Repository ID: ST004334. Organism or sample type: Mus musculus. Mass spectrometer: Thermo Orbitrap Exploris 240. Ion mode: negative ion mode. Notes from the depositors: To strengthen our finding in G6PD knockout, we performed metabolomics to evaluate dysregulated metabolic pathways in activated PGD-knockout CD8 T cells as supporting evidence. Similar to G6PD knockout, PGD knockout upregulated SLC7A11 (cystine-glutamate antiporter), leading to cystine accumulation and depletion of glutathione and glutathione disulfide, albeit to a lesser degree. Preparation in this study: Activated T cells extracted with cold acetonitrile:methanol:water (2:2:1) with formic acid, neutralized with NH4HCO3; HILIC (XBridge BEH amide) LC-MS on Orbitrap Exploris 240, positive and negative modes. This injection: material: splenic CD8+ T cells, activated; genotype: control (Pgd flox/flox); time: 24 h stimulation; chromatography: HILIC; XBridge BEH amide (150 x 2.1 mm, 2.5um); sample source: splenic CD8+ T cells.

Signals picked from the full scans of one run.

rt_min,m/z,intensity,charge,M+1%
13.48,305.959,2.2e5,-,-
13.48,287.050,1.3e5,1,8
13.48,195.906,1.1e5,1,8
13.48,236.953,9.6e4,-,-
13.48,272.883,5.6e4,-,-
13.48,154.012,4.8e4,-,-
13.48,132.034,2.9e4,-,-
13.48,192.911,2.8e4,-,-
13.48,236.023,2.7e4,-,-
13.48,309.032,2.7e4,-,-
13.51,94.981,5.0e5,-,-
13.51,191.056,1.2e5,1,6
13.51,236.015,7.1e4,-,-
13.51,261.073,3.4e4,-,-
13.51,347.038,3.2e4,-,-
13.54,662.103,5.3e5,1,28
13.54,540.054,1.0e5,1,23
13.54,173.045,8.7e4,-,-
13.54,629.136,6.0e4,-,-
13.54,300.049,5.8e4,-,-
13.54,610.114,4.3e4,-,-
13.54,290.968,4.1e4,1,17
13.54,304.553,2.6e4,-,-
13.56,338.067,5.7e5,1,10
13.56,247.057,1.3e5,-,-
13.56,229.047,7.0e4,-,-
13.56,244.952,5.0e4,-,-
13.56,134.895,4.4e4,-,-
13.56,273.038,2.9e4,1,32
13.59,333.060,3.3e5,1,9
13.59,99.006,2.1e5,-,-
13.59,147.030,1.5e5,-,-
13.59,172.958,1.3e5,-,-
13.59,360.047,3.8e4,-,-
13.59,196.994,3.2e4,-,-
13.59,181.009,3.1e4,-,-
13.62,337.083,5.0e5,1,8
13.62,239.017,3.5e5,-,-
13.62,78.959,1.9e5,-,-
13.62,191.013,1.1e5,1,14
13.62,205.035,7.2e4,-,-
13.62,210.992,3.6e4,-,-
13.62,307.115,2.9e4,-,-
13.62,359.063,2.9e4,-,-
13.62,91.031,2.7e4,-,-
13.64,445.052,2.9e5,1,23
13.64,294.994,2.6e5,-,-
13.64,191.027,8.3e4,-,-
13.64,261.059,7.0e4,-,-
13.64,337.041,6.2e4,-,-
13.64,293.997,5.4e4,-,-
13.64,214.833,5.2e4,-,-
13.64,239.069,4.6e4,-,-
13.64,251.989,4.4e4,-,-
13.64,278.981,4.3e4,-,-
13.64,201.038,3.9e4,-,-
13.64,226.942,3.5e4,-,-
13.64,175.016,3.5e4,-,-
13.64,262.963,2.8e4,-,-
13.64,241.012,2.8e4,-,-
13.67,96.961,5.8e5,-,-
13.67,87.009,3.5e5,1,3
13.67,166.975,2.6e5,-,-
13.67,161.046,2.3e5,1,5
13.67,379.068,1.2e5,-,-
13.67,154.975,1.0e5,-,-
13.67,227.691,9.7e4,3,22
13.67,225.061,7.4e4,-,-
13.67,266.900,6.5e4,-,-
13.67,246.939,4.7e4,-,-
13.67,299.015,4.5e4,-,-
13.67,387.009,3.7e4,-,-
13.67,254.900,3.5e4,-,-
13.67,196.976,3.1e4,-,-
13.67,324.919,2.9e4,-,-
13.69,277.033,5.0e5,1,6
13.69,289.033,2.4e5,1,11
13.69,194.937,1.1e5,-,-
13.69,282.963,1.1e5,-,-
13.69,377.011,9.7e4,-,-
13.69,284.911,9.6e4,-,-
13.69,306.961,9.5e4,1,17
13.69,541.021,8.7e4,1,19
13.69,282.953,8.3e4,-,-
13.69,174.989,6.0e4,-,-
13.69,485.994,5.6e4,-,-
13.69,266.968,4.9e4,-,-
13.69,285.927,4.4e4,-,-
13.69,625.949,4.4e4,-,-
13.69,268.916,4.3e4,-,-
13.69,184.955,3.2e4,-,-
13.71,425.080,6.1e5,1,16
13.71,481.000,5.9e5,1,12
13.71,217.003,4.6e5,1,5
13.71,587.980,3.5e5,1,38
13.71,191.015,1.7e5,1,9
13.71,281.979,1.6e5,-,-
13.71,202.079,1.4e5,1,12
13.71,174.992,1.3e5,-,-
13.71,527.970,1.2e5,1,23
13.71,252.491,1.1e5,2,27
13.71,516.973,8.2e4,2,57
13.71,578.978,7.1e4,-,-
13.71,523.057,6.8e4,-,-
13.71,484.992,4.5e4,-,-
13.71,379.954,3.6e4,-,-
13.71,191.029,3.4e4,-,-
13.71,203.023,3.2e4,-,-
13.71,527.958,3.1e4,-,-
13.71,523.999,3.1e4,-,-
13.71,580.973,3.1e4,-,-
13.71,344.915,2.9e4,-,-
13.71,205.983,2.7e4,-,-
13.74,603.966,4.5e5,1,20
13.74,334.026,3.7e5,2,28
13.74,305.069,2.9e5,2,26
13.74,201.026,2.5e5,-,-
13.74,333.531,1.8e5,-,-
13.74,312.464,1.7e5,2,35
13.74,293.486,1.6e5,2,32
13.74,275.018,1.3e5,-,-
13.74,672.059,1.2e5,-,-
13.74,586.527,1.1e5,2,74
13.74,742.069,9.9e4,1,30
13.74,319.044,9.1e4,-,-
13.74,671.057,8.6e4,-,-
13.74,264.474,8.1e4,-,-
13.74,254.959,7.7e4,-,-
13.74,765.042,7.5e4,-,-
13.74,709.122,5.9e4,-,-
13.74,335.024,5.9e4,2,46
13.74,403.554,5.7e4,2,38
13.74,625.934,5.4e4,1,49
13.74,674.057,5.1e4,-,-
13.74,701.943,5.0e4,-,-
13.74,311.469,3.5e4,-,-
13.74,280.450,3.4e4,-,-
13.74,767.038,3.3e4,-,-
13.74,231.979,3.3e4,-,-
13.74,277.025,2.8e4,-,-
13.76,178.973,3.1e5,-,-
13.76,356.998,2.0e5,-,-
13.76,216.928,1.6e5,-,-
13.76,197.895,1.4e5,1,10
13.76,266.020,1.3e5,-,-
13.76,436.965,6.4e4,-,-
13.76,338.005,4.9e4,-,-
13.76,505.459,4.4e4,-,-
13.76,359.004,4.2e4,-,-
13.76,198.893,3.4e4,-,-
13.76,353.998,3.2e4,-,-
13.78,292.924,6.1e5,-,-
13.78,251.962,3.1e5,2,35
13.78,580.939,1.6e5,1,31
13.78,564.952,1.1e5,1,46
13.78,300.950,9.9e4,2,39
13.78,281.972,9.4e4,2,41
13.78,227.692,8.4e4,-,-
13.78,390.899,8.1e4,-,-
13.78,368.998,6.5e4,-,-
13.78,504.943,6.2e4,1,40
13.78,240.977,4.2e4,-,-
13.78,196.951,4.1e4,-,-
13.78,360.969,4.0e4,-,-
13.78,252.960,3.6e4,-,-
13.78,264.952,3.3e4,-,-
13.78,341.107,3.0e4,-,-
13.78,158.926,2.8e4,-,-
13.80,402.010,2.8e5,1,22
13.80,281.480,1.2e5,-,-
13.80,184.038,8.7e4,-,-
13.80,198.918,8.6e4,-,-
13.80,579.955,5.9e4,-,-
13.80,289.115,5.7e4,-,-
13.80,512.823,3.9e4,-,-
13.80,300.458,3.9e4,-,-
13.82,96.971,3.3e5,-,-
13.82,154.028,3.1e5,-,-
13.82,252.004,9.7e4,-,-
13.82,96.972,9.5e4,-,-
13.82,251.470,4.8e4,2,36
13.85,123.902,4.4e5,-,-
13.85,174.947,4.3e5,-,-
13.85,155.002,3.0e5,-,-
13.85,225.099,2.0e5,-,-
13.85,442.016,1.6e5,1,31
13.85,412.881,7.4e4,-,-
13.85,414.845,3.4e4,-,-
13.88,140.012,5.0e5,1,2
13.88,521.983,3.2e5,1,27
13.88,334.880,2.0e5,-,-
13.88,237.989,1.4e5,-,-
13.88,271.473,7.7e4,2,31
13.90,125.900,2.7e5,-,-
13.90,314.906,1.4e5,-,-
13.90,274.872,9.6e4,-,-
13.90,278.950,9.1e4,-,-
13.90,394.845,5.6e4,-,-
13.93,314.880,2.1e5,-,-
13.93,236.903,5.6e4,-,-
13.93,356.860,3.5e4,-,-
13.93,336.888,3.3e4,-,-
13.93,276.895,3.0e4,-,-
13.93,255.913,2.7e4,-,-
13.96,89.023,3.3e4,-,-
13.98,119.017,2.3e5,-,-
13.98,475.989,3.9e4,-,-
13.98,182.034,3.6e4,-,-
13.98,423.029,3.5e4,-,-
14.00,123.902,5.0e5,-,-
14.00,155.002,3.7e5,-,-
14.00,378.011,9.9e4,-,-
14.00,399.993,4.1e4,-,-
14.02,125.900,5.0e5,-,-
14.02,132.030,4.6e5,-,-
14.02,244.059,4.3e5,1,5
14.02,425.145,1.7e5,1,13
14.02,228.064,1.2e5,1,4
14.02,463.101,9.4e4,-,-
14.02,278.047,6.1e4,-,-
14.02,122.985,5.2e4,-,-
14.02,362.037,4.5e4,-,-
14.02,320.057,3.4e4,-,-
14.02,561.079,3.1e4,-,-
14.02,324.083,3.0e4,-,-
14.04,132.868,2.1e5,-,-
14.04,134.865,1.7e5,-,-
14.04,218.035,1.1e5,-,-
14.04,127.897,9.6e4,-,-
14.04,182.059,6.2e4,-,-
14.04,243.077,3.1e4,-,-
14.07,294.994,1.5e5,1,7
14.07,168.038,4.4e4,-,-
14.09,346.985,5.8e4,-,-
14.09,293.997,3.8e4,-,-
14.11,121.030,4.6e5,-,-
14.11,101.024,3.4e5,-,-
14.11,130.087,3.1e5,1,4
14.11,129.056,1.3e5,-,-
14.11,179.038,1.3e5,-,-
14.11,116.072,1.3e5,-,-
14.11,124.040,1.0e5,-,-
14.11,103.040,6.3e4,-,-
14.13,125.900,3.5e5,-,-
14.16,214.833,5.6e4,-,-
14.16,212.835,5.4e4,-,-
14.18,176.936,3.1e5,-,-
14.18,198.983,1.1e5,-,-
14.18,372.969,5.7e4,-,-
14.18,223.798,4.0e4,-,-
14.21,254.914,5.6e5,-,-
14.21,194.906,3.5e5,-,-
14.21,247.843,1.1e5,-,-
14.21,245.845,1.0e5,-,-
14.21,221.801,3.7e4,-,-
14.21,249.841,3.7e4,-,-
14.23,278.950,6.8e4,-,-
14.23,236.879,6.5e4,-,-
14.23,238.877,5.8e4,-,-
14.23,334.880,5.5e4,-,-
14.23,143.916,4.6e4,-,-
14.26,111.009,6.1e5,-,-
14.28,314.906,6.4e4,-,-
14.28,336.888,3.0e4,-,-
14.31,314.881,2.2e5,-,-
14.31,276.895,5.5e4,-,-
14.31,356.860,4.1e4,-,-
14.31,374.846,3.2e4,1,21
14.31,338.915,2.9e4,-,-
14.34,252.924,4.4e5,-,-
14.34,234.914,3.3e5,-,-
14.34,312.891,2.0e5,-,-
14.34,196.895,1.8e5,-,-
14.34,330.902,1.3e5,1,13
14.34,258.950,8.7e4,-,-
14.34,274.872,8.4e4,-,-
14.34,175.946,4.0e4,-,-
14.34,253.924,3.9e4,-,-
14.34,314.965,3.3e4,-,-
14.37,194.906,5.6e5,-,-
14.37,272.883,8.0e4,-,-
14.37,236.988,7.8e4,-,-
14.37,235.913,2.9e4,-,-
14.40,156.991,1.3e5,-,-
14.40,195.906,7.2e4,1,7
14.40,236.953,4.6e4,-,-
14.46,172.958,3.6e5,-,-
14.46,154.947,5.4e4,-,-
14.49,196.994,1.0e5,-,-
14.49,173.957,2.9e4,-,-
14.56,114.980,3.1e5,-,-
14.65,160.950,3.8e5,-,-
14.68,123.902,5.1e5,-,-
14.68,156.986,7.6e4,-,-
14.68,116.935,6.3e4,-,-
14.68,134.926,2.7e4,-,-
14.73,112.986,2.9e5,-,-
14.75,270.935,8.5e4,-,-
14.75,150.947,6.5e4,-,-
14.78,272.838,3.0e4,-,-
14.80,274.904,3.8e4,-,-
14.84,160.949,4.2e5,-,-
14.84,196.926,1.6e5,-,-
14.84,314.839,3.3e4,-,-
14.87,338.814,1.0e5,-,-
14.87,232.903,9.0e4,-,-
14.87,294.826,4.3e4,-,-
14.87,474.729,3.7e4,-,-
14.89,214.955,8.9e4,-,-
14.89,196.945,6.5e4,-,-
14.89,368.911,6.3e4,-,-
14.89,534.769,3.6e4,-,-
14.89,272.847,2.7e4,-,-
14.91,156.986,2.1e5,-,-
14.91,436.773,1.6e5,1,8
14.91,332.878,7.9e4,-,-
14.91,368.834,5.2e4,-,-
14.91,332.849,3.8e4,-,-
14.91,156.999,3.3e4,-,-
14.93,336.818,3.7e5,-,-
14.93,352.866,2.0e5,1,7
14.93,292.924,1.8e5,-,-
14.93,137.996,1.6e5,-,-
14.93,434.812,1.0e5,-,-
14.93,428.846,7.5e4,-,-
14.93,227.694,6.9e4,-,-
14.93,194.956,6.1e4,-,-
14.93,370.813,4.8e4,-,-
14.93,409.914,4.8e4,-,-
14.93,330.889,4.6e4,-,-
14.93,390.908,3.2e4,-,-
14.93,628.770,3.0e4,-,-
14.93,470.761,2.7e4,-,-
14.95,328.891,2.1e5,-,-
14.95,388.910,1.5e5,-,-
14.95,396.837,1.3e5,-,-
14.95,227.692,1.2e5,-,-
14.95,428.856,1.2e5,-,-
14.95,116.978,1.0e5,-,-
14.95,532.771,8.4e4,-,-
14.95,134.047,6.4e4,-,-
14.95,546.824,6.2e4,-,-
14.95,494.834,5.0e4,-,-
14.95,232.911,4.4e4,-,-
14.95,398.835,4.0e4,-,-
14.95,213.961,2.8e4,-,-
14.95,468.781,2.7e4,-,-
14.97,394.858,3.7e5,1,6
14.97,330.880,3.7e5,-,-
14.97,490.857,3.3e5,1,10
14.97,142.975,2.7e5,-,-
14.97,448.846,2.5e5,-,-
14.97,434.794,2.2e5,-,-
14.97,160.968,1.0e5,-,-
14.97,159.992,8.2e4,1,17
14.97,75.009,6.4e4,-,-
14.97,286.880,6.3e4,-,-
14.97,227.690,6.2e4,-,-
14.97,590.814,6.0e4,-,-
14.97,356.102,6.0e4,1,23
14.97,494.815,5.5e4,-,-
14.97,368.824,5.5e4,-,-
14.97,390.899,5.3e4,-,-
14.97,308.891,3.7e4,-,-
14.97,592.794,3.3e4,-,-
14.97,548.822,3.2e4,-,-
14.97,296.082,2.8e4,-,-
14.97,132.946,2.8e4,-,-
14.99,296.883,4.6e5,1,5
14.99,160.949,4.5e5,-,-
14.99,254.891,3.4e5,-,-
14.99,432.814,3.1e5,-,-
14.99,450.921,2.1e5,1,10
14.99,506.888,1.7e5,1,12
14.99,216.994,1.4e5,1,8
14.99,588.835,1.1e5,1,12
14.99,530.792,9.2e4,-,-
14.99,390.803,7.7e4,-,-
14.99,426.867,7.6e4,-,-
14.99,288.869,6.5e4,-,-
14.99,536.730,4.9e4,-,-
14.99,398.817,4.7e4,-,-
14.99,298.899,4.3e4,-,-
14.99,532.790,4.2e4,-,-
14.99,188.903,4.0e4,-,-
14.99,472.750,3.9e4,-,-
14.99,280.887,3.8e4,-,-
14.99,314.971,3.8e4,-,-
14.99,548.899,3.8e4,-,-
14.99,630.749,3.3e4,-,-
14.99,592.811,3.0e4,-,-
14.99,496.795,3.0e4,-,-
15.02,410.908,1.9e5,1,10
15.02,492.836,1.4e5,-,-
15.02,374.772,8.8e4,-,-
15.02,450.844,8.7e4,-,-
15.02,370.804,4.7e4,-,-
15.02,248.924,4.5e4,-,-
15.02,396.875,3.4e4,-,-
15.02,634.707,2.7e4,-,-
